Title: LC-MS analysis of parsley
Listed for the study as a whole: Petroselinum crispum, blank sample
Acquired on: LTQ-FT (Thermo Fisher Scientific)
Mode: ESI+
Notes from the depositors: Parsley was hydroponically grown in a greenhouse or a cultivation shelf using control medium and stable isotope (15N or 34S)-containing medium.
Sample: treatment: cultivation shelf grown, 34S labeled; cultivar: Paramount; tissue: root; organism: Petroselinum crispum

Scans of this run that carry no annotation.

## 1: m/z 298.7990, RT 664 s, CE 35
214.7891 (999)

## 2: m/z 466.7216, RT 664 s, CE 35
382.7821 (999)

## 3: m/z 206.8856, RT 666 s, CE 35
122.8282 (999)

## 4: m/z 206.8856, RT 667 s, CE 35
122.8413 (999)

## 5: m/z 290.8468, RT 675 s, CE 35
206.8861 (999)

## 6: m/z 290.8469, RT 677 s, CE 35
206.8336 (999)

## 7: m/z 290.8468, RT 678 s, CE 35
206.8568 (999)

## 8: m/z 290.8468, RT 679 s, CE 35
206.8415 (999)

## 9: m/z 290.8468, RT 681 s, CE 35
206.8399 (999)

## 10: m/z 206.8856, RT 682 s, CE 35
122.8649 (999)

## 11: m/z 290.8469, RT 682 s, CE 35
206.8485 (999)

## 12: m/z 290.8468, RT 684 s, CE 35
206.8222 (999)
